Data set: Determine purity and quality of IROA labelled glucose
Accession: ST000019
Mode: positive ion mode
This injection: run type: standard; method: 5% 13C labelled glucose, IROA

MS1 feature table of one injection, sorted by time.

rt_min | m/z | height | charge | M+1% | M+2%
10.48 | 105.034 | 1.3e5 | - | - | -
10.48 | 94.546 | 3.2e5 | - | - | -
10.48 | 231.159 | 3.0e5 | - | - | -
10.48 | 177.127 | 1.4e5 | - | - | -
10.48 | 159.100 | 1.3e5 | - | - | -
10.50 | 155.994 | 3.1e5 | - | - | -
10.50 | 188.062 | 1.7e5 | - | - | -
10.50 | 110.017 | 1.6e5 | - | - | -
10.50 | 196.017 | 3.2e5 | - | - | -
10.50 | 117.074 | 1.5e5 | - | - | -
10.50 | 132.035 | 1.5e5 | - | - | -
10.50 | 113.035 | 1.3e5 | - | - | -
10.50 | 211.133 | 1.3e5 | - | - | -
10.51 | 271.140 | 4.8e5 | - | - | -
10.51 | 111.541 | 3.8e5 | - | - | -
10.51 | 115.522 | 2.4e5 | - | - | -
10.51 | 197.993 | 1.5e5 | - | - | -
10.51 | 197.190 | 1.4e5 | - | - | -
10.51 | 122.060 | 8.9e5 | - | - | -
10.51 | 162.035 | 2.5e5 | - | - | -
10.51 | 100.087 | 1.3e5 | - | - | -
10.52 | 146.063 | 2.7e5 | - | - | -
10.53 | 104.031 | 7.1e5 | - | - | -
10.53 | 268.188 | 2.4e5 | - | - | -
10.53 | 266.152 | 3.5e5 | - | - | -
10.55 | 199.029 | 6.8e5 | - | - | -
10.55 | 211.169 | 3.6e5 | - | - | -
10.55 | 256.112 | 2.2e5 | - | - | -
10.55 | 152.017 | 1.4e5 | - | - | -
10.55 | 197.190 | 1.3e5 | - | - | -
10.56 | 165.983 | 2.4e5 | - | - | -
10.56 | 116.524 | 1.3e5 | - | - | -
10.56 | 393.291 | 1.3e5 | - | - | -
10.57 | 103.038 | 1.6e5 | - | - | -
10.57 | 170.056 | 1.6e5 | - | - | -
10.57 | 164.136 | 1.3e5 | - | - | -
10.57 | 123.046 | 2.5e5 | - | - | -
10.57 | 156.552 | 1.7e5 | - | - | -
10.57 | 100.087 | 1.6e5 | - | - | -
10.57 | 110.009 | 1.6e5 | - | - | -
10.58 | 186.076 | 1.4e5 | - | - | -
10.58 | 110.024 | 1.8e5 | - | - | -
10.58 | 148.026 | 1.3e5 | - | - | -
10.59 | 177.127 | 1.4e5 | - | - | -
10.59 | 193.122 | 1.4e5 | - | - | -
10.60 | 208.039 | 7.0e5 | - | - | -
10.60 | 244.126 | 2.4e5 | - | - | -
10.60 | 180.045 | 1.6e5 | - | - | -
10.61 | 113.035 | 1.6e5 | - | - | -
10.62 | 152.017 | 1.8e5 | - | - | -
10.62 | 97.102 | 1.4e5 | - | - | -
10.63 | 144.542 | 2.4e5 | - | - | -
10.63 | 212.111 | 1.7e5 | - | - | -
10.63 | 109.522 | 6.8e5 | - | - | -
10.63 | 149.083 | 1.7e5 | - | - | -
10.63 | 153.993 | 1.6e5 | - | - | -
10.64 | 164.067 | 2.0e5 | - | - | -
10.64 | 165.055 | 1.8e5 | - | - | -
10.64 | 684.204 | 1.6e5 | - | - | -
10.64 | 299.126 | 1.4e5 | - | - | -
10.64 | 117.055 | 1.3e5 | - | - | -
10.64 | 144.043 | 2.0e5 | - | - | -
10.64 | 228.117 | 1.4e5 | - | - | -
10.64 | 184.486 | 1.3e5 | - | - | -
10.64 | 152.128 | 1.3e5 | - | - | -
10.65 | 251.122 | 3.1e5 | - | - | -
10.65 | 146.063 | 2.6e5 | - | - | -
10.65 | 330.191 | 2.3e5 | - | - | -
10.65 | 138.995 | 2.0e5 | - | - | -
10.65 | 240.196 | 1.8e5 | - | - | -
10.65 | 124.039 | 1.4e5 | - | - | -
10.65 | 172.170 | 1.4e5 | - | - | -
10.66 | 191.164 | 3.3e5 | - | - | -
10.66 | 103.039 | 1.7e5 | - | - | -
10.67 | 266.108 | 5.1e5 | - | - | -
10.67 | 111.519 | 4.5e5 | - | - | -
10.67 | 182.065 | 4.0e5 | - | - | -
10.67 | 123.041 | 6.5e5 | - | - | -
10.67 | 254.071 | 1.9e5 | - | - | -
10.67 | 190.979 | 1.3e5 | - | - | -
10.67 | 239.105 | 1.3e5 | - | - | -
10.68 | 146.062 | 2.4e5 | - | - | -
10.69 | 113.035 | 1.4e5 | - | - | -
10.69 | 152.016 | 1.6e5 | - | - | -
10.70 | 184.486 | 1.7e5 | - | - | -
10.70 | 684.204 | 1.3e5 | - | - | -
10.71 | 168.016 | 3.8e5 | - | - | -
10.71 | 99.014 | 4.9e5 | - | - | -
10.71 | 266.233 | 1.8e5 | - | - | -
10.71 | 226.180 | 1.6e5 | - | - | -
10.72 | 194.111 | 1.4e5 | - | - | -
10.72 | 159.100 | 1.4e5 | - | - | -
10.72 | 158.986 | 1.3e5 | - | - | -
10.73 | 173.543 | 2.2e5 | - | - | -
10.73 | 88.510 | 1.8e5 | - | - | -
10.73 | 156.552 | 1.7e5 | - | - | -
10.73 | 164.136 | 1.4e5 | - | - | -
10.75 | 97.992 | 1.1e6 | - | - | -
10.75 | 103.039 | 1.6e5 | - | - | -
10.75 | 195.994 | 8.0e5 | - | - | -
10.75 | 195.138 | 1.6e5 | - | - | -
10.76 | 146.063 | 2.7e5 | - | - | -
10.76 | 114.559 | 1.5e5 | - | - | -
10.76 | 217.159 | 1.3e5 | - | - | -
10.76 | 143.549 | 1.3e5 | - | - | -
10.76 | 90.009 | 1.8e5 | - | - | -
10.76 | 253.180 | 1.6e5 | - | - | -
10.76 | 377.117 | 1.4e5 | - | - | -
10.77 | 122.060 | 6.4e5 | - | - | -
10.77 | 165.557 | 6.0e5 | - | - | -
10.77 | 171.035 | 4.8e5 | - | - | -
10.77 | 167.070 | 1.4e5 | - | - | -
10.77 | 109.524 | 1.3e5 | - | - | -
10.77 | 197.993 | 1.3e5 | - | - | -
10.77 | 224.012 | 2.8e5 | - | - | -
10.77 | 97.102 | 1.4e5 | - | - | -
10.77 | 193.100 | 1.3e5 | - | - | -
10.78 | 294.264 | 4.0e5 | - | - | -
10.78 | 152.995 | 3.9e5 | - | - | -
10.78 | 166.991 | 1.8e5 | - | - | -
10.78 | 223.013 | 4.0e5 | - | - | -
10.78 | 103.039 | 1.8e5 | - | - | -
10.78 | 102.024 | 1.7e5 | - | - | -
10.78 | 223.169 | 1.4e5 | - | - | -
10.79 | 110.024 | 1.5e5 | - | - | -
10.80 | 227.983 | 1.4e5 | - | - | -
10.80 | 200.972 | 1.4e5 | - | - | -
10.80 | 116.524 | 1.6e5 | - | - | -
10.81 | 177.127 | 1.3e5 | - | - | -
10.81 | 146.063 | 2.6e5 | - | - | -
10.81 | 113.035 | 1.4e5 | - | - | -
10.82 | 136.105 | 1.4e5 | - | - | -
10.83 | 99.014 | 3.8e5 | - | - | -
10.83 | 102.031 | 2.2e5 | - | - | -
10.83 | 103.039 | 1.7e5 | - | - | -
10.83 | 190.979 | 1.4e5 | - | - | -
10.84 | 153.993 | 1.5e5 | - | - | -
10.84 | 252.217 | 1.4e5 | - | - | -
10.84 | 88.510 | 1.4e5 | - | - | -
10.84 | 181.993 | 1.3e5 | - | - | -
10.85 | 165.994 | 4.2e5 | - | - | -
10.85 | 149.083 | 1.5e5 | - | - | -
10.85 | 123.035 | 1.3e5 | - | - | -
10.85 | 73.532 | 1.8e5 | - | - | -
10.86 | 99.014 | 4.6e5 | - | - | -
10.87 | 171.006 | 1.8e5 | - | - | -
10.87 | 152.115 | 1.5e5 | - | - | -
10.87 | 197.993 | 1.4e5 | - | - | -
10.87 | 129.055 | 6.0e5 | - | - | -
10.88 | 110.009 | 1.6e5 | - | - | -
10.89 | 233.967 | 1.7e5 | - | - | -
10.90 | 219.048 | 1.5e5 | - | - | -
10.90 | 142.040 | 1.3e5 | - | - | -
10.90 | 129.979 | 1.3e5 | - | - | -
10.90 | 228.117 | 1.3e5 | - | - | -
10.90 | 185.023 | 1.3e5 | - | - | -
10.90 | 99.014 | 4.5e5 | - | - | -
10.90 | 146.062 | 2.5e5 | - | - | -
10.90 | 88.023 | 1.4e5 | - | - | -
10.90 | 158.986 | 1.3e5 | - | - | -
10.92 | 103.039 | 2.1e5 | - | - | -
10.92 | 190.090 | 1.4e5 | - | - | -
10.92 | 610.185 | 1.4e5 | - | - | -
10.92 | 105.034 | 1.3e5 | - | - | -
10.93 | 100.040 | 1.5e5 | - | - | -
10.93 | 99.014 | 4.2e5 | - | - | -
10.93 | 146.062 | 2.4e5 | - | - | -
10.93 | 169.998 | 1.7e5 | - | - | -
10.94 | 122.060 | 4.6e5 | - | - | -
10.94 | 146.039 | 5.3e5 | - | - | -
10.94 | 236.113 | 1.7e5 | - | - | -
10.94 | 253.180 | 1.3e5 | - | - | -
10.95 | 146.062 | 2.4e5 | - | - | -
10.95 | 112.076 | 1.4e5 | - | - | -
10.95 | 249.939 | 1.3e5 | - | - | -
10.95 | 684.204 | 1.3e5 | - | - | -
10.96 | 143.548 | 1.7e5 | - | - | -
10.96 | 102.038 | 1.3e5 | - | - | -
10.96 | 177.127 | 1.4e5 | - | - | -
10.97 | 105.070 | 1.3e5 | - | - | -
10.98 | 103.039 | 2.4e5 | - | - | -
10.99 | 99.014 | 4.4e5 | - | - | -
11.00 | 155.991 | 1.3e5 | - | - | -
11.01 | 87.005 | 1.3e5 | - | - | -
11.02 | 145.059 | 1.3e5 | - | - | -
11.02 | 124.039 | 1.5e5 | - | - | -
11.02 | 231.055 | 1.3e5 | - | - | -
11.03 | 194.111 | 1.5e5 | - | - | -
11.05 | 190.993 | 4.6e5 | - | - | -
11.06 | 99.014 | 4.3e5 | - | - | -
11.06 | 151.065 | 1.3e5 | - | - | -
11.06 | 103.039 | 2.6e5 | - | - | -
11.06 | 77.999 | 2.2e5 | - | - | -
11.06 | 123.035 | 1.4e5 | - | - | -
11.07 | 197.993 | 1.3e5 | - | - | -
11.07 | 110.009 | 1.6e5 | - | - | -
11.08 | 90.009 | 1.4e5 | - | - | -
11.09 | 100.040 | 1.6e5 | - | - | -
11.09 | 122.060 | 3.4e5 | - | - | -
11.09 | 233.154 | 1.3e5 | - | - | -
11.11 | 103.039 | 3.2e5 | - | - | -
11.11 | 124.531 | 1.5e5 | - | - | -
11.14 | 103.039 | 3.1e5 | - | - | -
11.14 | 159.100 | 1.3e5 | - | - | -
11.14 | 151.065 | 1.3e5 | - | - | -
11.15 | 156.552 | 1.4e5 | - | - | -
11.15 | 122.060 | 3.2e5 | - | - | -
11.15 | 145.086 | 1.4e5 | - | - | -
11.16 | 100.040 | 1.7e5 | - | - | -
11.17 | 99.014 | 4.7e5 | - | - | -
11.17 | 117.139 | 1.5e5 | - | - | -
11.17 | 83.038 | 1.4e5 | - | - | -
11.18 | 129.979 | 1.5e5 | - | - | -
11.18 | 164.002 | 1.4e5 | - | - | -
11.18 | 324.217 | 1.3e5 | - | - | -
11.19 | 100.040 | 1.6e5 | - | - | -
11.19 | 191.164 | 1.4e5 | - | - | -
11.20 | 194.111 | 1.3e5 | - | - | -
11.20 | 228.117 | 1.3e5 | - | - | -
11.21 | 197.154 | 1.3e5 | - | - | -
11.21 | 146.072 | 1.3e5 | - | - | -
11.21 | 205.144 | 1.4e5 | - | - | -
11.22 | 165.086 | 1.4e5 | - | - | -
11.23 | 89.507 | 1.1e6 | - | - | -
11.23 | 88.024 | 3.7e5 | - | - | -
11.23 | 214.138 | 1.3e5 | - | - | -
11.24 | 99.014 | 4.6e5 | - | - | -
11.24 | 113.017 | 1.3e5 | - | - | -
11.25 | 110.522 | 6.5e5 | - | - | -
11.25 | 100.040 | 1.9e5 | - | - | -
11.28 | 100.040 | 2.0e5 | - | - | -
11.28 | 156.552 | 1.3e5 | - | - | -
11.28 | 122.060 | 2.9e5 | - | - | -
11.29 | 99.014 | 4.7e5 | - | - | -
11.29 | 114.967 | 1.5e5 | - | - | -
11.29 | 174.034 | 1.3e5 | - | - | -
11.30 | 114.055 | 1.3e5 | - | - | -
11.31 | 184.486 | 1.6e5 | - | - | -
11.31 | 110.009 | 1.3e5 | - | - | -
11.32 | 179.040 | 1.3e5 | - | - | -
11.33 | 97.515 | 4.9e5 | - | - | -
11.33 | 114.965 | 1.4e5 | - | - | -
11.34 | 122.060 | 2.5e5 | - | - | -
11.34 | 151.064 | 2.2e5 | - | - | -
11.34 | 151.050 | 1.5e5 | - | - | -
11.35 | 181.988 | 1.5e5 | - | - | -
11.35 | 112.076 | 1.5e5 | - | - | -
11.36 | 149.045 | 1.4e5 | - | - | -
11.36 | 100.040 | 2.4e5 | - | - | -
11.37 | 110.522 | 4.6e5 | - | - | -
11.37 | 324.217 | 1.3e5 | - | - | -
11.39 | 129.055 | 7.2e5 | - | - | -
11.39 | 112.121 | 1.4e5 | - | - | -
11.39 | 90.977 | 1.3e5 | - | - | -
11.40 | 100.040 | 2.4e5 | - | - | -
11.41 | 87.005 | 2.5e5 | - | - | -
11.41 | 165.055 | 1.3e5 | - | - | -
11.43 | 181.122 | 1.4e5 | - | - | -
11.43 | 171.099 | 1.4e5 | - | - | -
11.43 | 277.180 | 1.3e5 | - | - | -
11.43 | 198.079 | 1.4e5 | - | - | -
11.43 | 174.034 | 1.3e5 | - | - | -
11.44 | 122.060 | 2.4e5 | - | - | -
11.46 | 141.091 | 7.1e5 | - | - | -
11.46 | 99.014 | 3.9e5 | - | - | -
11.46 | 110.522 | 3.7e5 | - | - | -
11.47 | 105.055 | 1.4e5 | - | - | -
11.47 | 205.195 | 1.3e5 | - | - | -
11.48 | 151.065 | 1.4e5 | - | - | -
11.48 | 145.059 | 1.3e5 | - | - | -
11.48 | 181.122 | 1.4e5 | - | - | -
11.49 | 100.040 | 2.7e5 | - | - | -
11.49 | 151.050 | 1.4e5 | - | - | -
11.53 | 129.055 | 6.8e5 | - | - | -
11.53 | 207.985 | 1.8e5 | - | - | -
11.53 | 233.154 | 1.3e5 | - | - | -
11.54 | 122.060 | 2.5e5 | - | - | -
11.54 | 168.096 | 1.3e5 | - | - | -
11.54 | 204.056 | 1.3e5 | - | - | -
11.55 | 100.040 | 2.7e5 | - | - | -
11.55 | 169.086 | 1.5e5 | - | - | -
11.56 | 145.086 | 1.4e5 | - | - | -
11.57 | 133.064 | 2.4e5 | - | - | -
11.57 | 112.121 | 1.4e5 | - | - | -
11.57 | 92.034 | 1.3e5 | - | - | -
11.58 | 99.014 | 3.8e5 | - | - | -
11.59 | 83.038 | 1.9e5 | - | - | -
11.59 | 184.486 | 1.6e5 | - | - | -
11.59 | 114.055 | 1.3e5 | - | - | -
11.59 | 167.056 | 1.3e5 | - | - | -
11.60 | 197.154 | 1.5e5 | - | - | -
11.60 | 133.064 | 2.6e5 | - | - | -
11.60 | 113.024 | 1.3e5 | - | - | -
11.61 | 155.975 | 1.3e5 | - | - | -
11.62 | 108.081 | 1.3e5 | - | - | -
11.63 | 100.040 | 3.1e5 | - | - | -
11.63 | 153.030 | 1.3e5 | - | - | -
11.63 | 126.972 | 1.3e5 | - | - | -
11.64 | 171.099 | 1.5e5 | - | - | -
11.64 | 271.263 | 1.4e5 | - | - | -
11.64 | 237.185 | 1.4e5 | - | - | -
11.65 | 105.055 | 1.4e5 | - | - | -
11.65 | 145.086 | 1.4e5 | - | - | -
11.65 | 213.221 | 1.3e5 | - | - | -
11.67 | 145.954 | 1.3e5 | - | - | -
11.68 | 223.013 | 1.4e5 | - | - | -
11.69 | 109.522 | 1.4e5 | - | - | -
11.70 | 100.040 | 3.1e5 | - | - | -
11.70 | 151.089 | 1.6e5 | - | - | -
11.70 | 84.089 | 1.4e5 | - | - | -
11.70 | 133.075 | 1.3e5 | - | - | -
11.70 | 181.086 | 1.3e5 | - | - | -
11.70 | 190.090 | 1.3e5 | - | - | -
11.71 | 99.014 | 3.2e5 | - | - | -
11.73 | 133.064 | 2.4e5 | - | - | -
11.73 | 184.486 | 1.5e5 | - | - | -
11.74 | 123.035 | 1.4e5 | - | - | -
11.74 | 181.988 | 1.4e5 | - | - | -
11.77 | 112.121 | 1.4e5 | - | - | -
11.77 | 121.029 | 1.3e5 | - | - | -
11.77 | 151.050 | 1.3e5 | - | - | -
11.77 | 133.064 | 2.4e5 | - | - | -
11.77 | 99.014 | 2.4e5 | - | - | -
11.78 | 169.086 | 1.5e5 | - | - | -
11.78 | 152.115 | 1.5e5 | - | - | -
11.78 | 105.034 | 1.4e5 | - | - | -
11.78 | 110.522 | 1.5e5 | - | - | -
11.78 | 519.139 | 1.4e5 | - | - | -
11.78 | 102.055 | 1.4e5 | - | - | -
11.78 | 167.143 | 1.3e5 | - | - | -
11.79 | 131.070 | 1.3e5 | - | - | -
11.80 | 122.060 | 2.5e5 | - | - | -
11.80 | 140.115 | 1.5e5 | - | - | -
11.81 | 271.263 | 1.4e5 | - | - | -
11.81 | 99.014 | 2.2e5 | - | - | -
11.81 | 181.122 | 1.5e5 | - | - | -
11.82 | 100.040 | 3.5e5 | - | - | -
11.83 | 108.039 | 1.3e5 | - | - | -
11.84 | 133.064 | 2.4e5 | - | - | -
11.84 | 128.971 | 1.4e5 | - | - | -
11.84 | 152.003 | 1.3e5 | - | - | -
11.85 | 99.014 | 2.2e5 | - | - | -
11.85 | 102.055 | 1.4e5 | - | - | -
11.86 | 100.040 | 3.4e5 | - | - | -
11.86 | 171.084 | 1.6e5 | - | - | -
11.87 | 151.050 | 1.4e5 | - | - | -
11.87 | 133.064 | 2.7e5 | - | - | -
11.87 | 108.081 | 1.3e5 | - | - | -
11.88 | 209.077 | 1.7e5 | - | - | -
11.88 | 413.266 | 1.5e5 | - | - | -
11.88 | 129.055 | 7.3e5 | - | - | -
11.88 | 151.089 | 1.6e5 | - | - | -
11.89 | 150.037 | 1.4e5 | - | - | -
11.89 | 149.083 | 1.3e5 | - | - | -
11.90 | 122.060 | 2.2e5 | - | - | -
11.90 | 123.035 | 1.3e5 | - | - | -
11.91 | 593.158 | 1.3e5 | - | - | -
11.91 | 168.013 | 1.3e5 | - | - | -
11.93 | 100.040 | 3.2e5 | - | - | -
11.94 | 122.060 | 2.1e5 | - | - | -
11.94 | 151.050 | 1.5e5 | - | - | -
11.94 | 153.030 | 1.3e5 | - | - | -
11.95 | 114.055 | 1.4e5 | - | - | -
